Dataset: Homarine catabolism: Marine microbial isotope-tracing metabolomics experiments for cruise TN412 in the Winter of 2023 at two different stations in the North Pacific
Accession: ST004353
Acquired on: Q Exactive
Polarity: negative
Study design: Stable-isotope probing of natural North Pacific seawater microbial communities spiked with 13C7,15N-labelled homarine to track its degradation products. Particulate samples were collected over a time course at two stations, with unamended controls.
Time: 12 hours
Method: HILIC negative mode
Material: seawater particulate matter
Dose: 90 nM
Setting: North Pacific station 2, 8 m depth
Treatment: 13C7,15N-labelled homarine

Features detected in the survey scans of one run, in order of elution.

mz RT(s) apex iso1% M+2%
134.960 702 2.0e5 - -
194.905 702 1.3e5 - -
173.957 702 1.2e5 - -
210.931 702 1.0e5 - -
155.946 702 7.5e4 - -
286.912 702 5.9e4 - -
178.036 702 5.8e4 - -
174.954 703 8.4e4 - -
96.984 703 7.1e4 - -
61.036 703 6.8e4 - -
78.966 703 6.8e4 - -
76.003 703 6.4e4 - -
232.925 703 5.4e4 - -
170.996 703 5.1e4 - -
98.035 703 4.7e4 - -
321.050 703 4.2e4 - -
150.937 703 4.0e4 - -
136.957 704 5.1e4 - -
235.953 704 4.4e4 - -
214.934 704 4.2e4 - -
150.066 706 1.7e5 - -
115.029 706 4.8e4 - -
172.976 707 1.4e5 - -
174.940 707 4.0e4 - -
61.017 708 3.1e5 - -
211.037 709 8.1e4 - -
176.082 711 4.1e4 - -
124.051 712 1.7e5 - -
94.039 712 4.2e4 - -
120.056 713 4.3e5 - -
137.054 713 4.1e4 - -
149.046 714 1.5e5 - -
61.115 714 1.3e5 - -
117.019 714 5.8e4 - -
159.030 714 4.2e4 - -
151.050 714 4.1e4 - -
61.996 715 4.2e5 - -
61.001 715 2.9e5 - -
61.004 715 5.3e4 - -
276.102 716 7.9e4 - -
228.089 716 5.9e4 - -
148.112 716 4.0e4 - -
145.061 716 2.5e5 - -
289.042 716 7.5e4 - -
289.054 716 5.5e4 - -
80.011 717 5.0e4 - -
331.115 718 8.4e4 - -
188.094 719 5.3e4 - -
107.037 719 5.2e4 - -
203.093 719 5.2e4 - -
61.017 720 3.2e5 - -
107.024 720 2.1e5 - -
110.043 720 8.4e4 - -
131.045 720 5.9e4 - -
191.057 720 5.0e4 - -
243.100 720 4.9e4 - -
121.028 721 2.7e5 - -
61.017 722 1.9e5 - -
133.984 722 1.1e5 - -
211.912 722 4.5e4 - -
61.001 723 3.9e5 - -
69.008 723 1.5e5 - -
84.027 723 4.8e4 - -
199.062 723 4.0e4 - -
214.082 724 1.1e5 - -
158.072 724 6.2e4 - -
117.045 724 5.6e4 - -
238.949 724 5.2e4 - -
165.041 724 4.4e4 - -
135.944 725 7.5e4 - -
193.073 726 4.5e4 - -
156.000 727 5.6e4 - -
133.984 728 1.1e5 - -
256.947 731 6.0e4 - -
174.974 731 4.5e4 - -
363.079 732 5.4e4 - -
79.029 733 6.5e4 - -
84.044 733 4.0e4 - -
214.082 734 1.1e5 - -
61.027 734 7.0e4 - -
61.036 734 6.4e4 - -
117.020 734 5.5e4 - -
132.019 734 5.0e4 - -
82.040 734 3.8e5 - -
122.035 734 3.5e5 - -
120.019 734 7.4e4 - -
100.003 734 4.9e4 - -
107.024 735 2.5e5 - -
161.082 735 9.9e4 - -
191.057 735 5.6e4 - -
115.014 735 4.0e4 - -
346.056 736 1.1e5 - -
169.098 736 4.1e4 - -
76.987 738 3.0e5 - -
151.050 738 4.6e4 - -
94.040 740 5.8e4 - -
66.008 741 3.0e5 - -
134.981 741 1.3e5 - -
104.024 741 8.1e4 - -
72.008 741 5.4e4 - -
73.016 741 5.1e4 - -
116.034 741 4.8e4 - -
100.003 741 4.0e4 - -
104.034 742 8.6e4 - -
71.013 742 4.9e4 - -
93.045 742 4.6e4 - -
200.057 745 4.2e4 - -
158.007 746 2.0e5 - -
61.001 747 2.5e5 - -
188.057 747 6.2e4 - -
135.019 747 4.5e4 - -
131.035 748 4.3e5 - -
118.040 748 3.7e5 - -
210.059 748 8.4e4 - -
174.078 748 7.9e4 - -
151.050 748 5.7e4 - -
117.019 748 5.3e4 - -
143.035 748 5.0e4 - -
176.046 748 4.5e4 - -
243.100 748 4.1e4 - -
214.080 749 1.2e5 - -
214.048 750 1.2e5 - -
116.927 752 2.2e5 - -
110.035 754 3.1e5 - -
61.027 754 8.6e4 - -
169.051 754 4.9e4 - -
211.912 754 4.2e4 - -
239.105 754 4.1e4 - -
108.044 754 4.0e4 - -
176.082 754 4.0e4 - -
72.992 754 4.0e4 - -
226.018 755 7.5e4 - -
135.970 755 4.5e4 - -
191.042 755 4.2e4 - -
188.023 756 4.6e4 - -
61.002 757 1.4e5 - -
150.052 757 7.2e4 - -
115.029 757 6.2e4 - -
188.094 757 5.9e4 - -
193.072 757 5.8e4 - -
230.105 757 5.1e4 - -
284.009 757 5.0e4 - -
315.069 757 5.0e4 - -
98.024 758 1.7e5 - -
149.055 758 1.4e5 - -
106.068 758 9.0e4 - -
84.044 758 4.9e4 - -
103.052 758 4.1e4 - -
212.131 758 4.0e4 - -
186.025 759 3.3e5 - -
147.042 759 2.8e5 17 -
152.059 759 2.8e5 - -
101.060 759 2.0e5 - -
244.016 759 9.2e4 - -
185.083 759 8.4e4 - -
178.062 759 6.3e4 - -
225.089 759 5.5e4 - -
131.082 759 4.6e4 - -
215.069 759 4.2e4 - -
283.630 759 4.1e4 - -
148.062 759 4.1e4 - -
168.027 760 1.6e5 - -
150.058 760 9.0e4 - -
200.094 760 8.1e4 - -
174.067 760 6.3e4 - -
101.035 760 5.0e4 - -
202.003 761 6.8e4 - -
61.027 761 6.7e4 - -
196.062 761 5.4e4 - -
204.089 761 4.9e4 - -
212.018 761 4.4e4 - -
129.055 761 4.3e4 - -
199.073 761 4.3e4 - -
100.984 761 1.2e5 - -
61.017 762 1.6e5 - -
181.014 762 8.1e4 - -
194.997 762 5.0e4 - -
211.912 762 4.0e4 - -
78.958 765 4.3e4 - -
339.024 766 6.2e4 - -
160.061 770 1.1e5 - -
138.030 770 7.7e4 - -
110.024 770 6.1e4 - -
178.062 770 4.7e4 - -
172.009 771 5.1e4 - -
173.977 771 4.5e4 - -
61.017 773 1.5e5 - -
132.029 774 3.0e5 - -
159.030 774 4.4e4 - -
61.017 775 3.4e5 - -
61.002 775 1.2e5 - -
88.039 776 6.3e4 - -
148.112 776 4.3e4 - -
146.054 777 5.6e4 - -
61.036 778 7.2e4 - -
61.005 782 4.9e4 - -
100.003 782 4.0e4 - -
91.021 783 2.9e5 - -
158.035 783 4.4e4 - -
69.008 785 1.8e5 - -
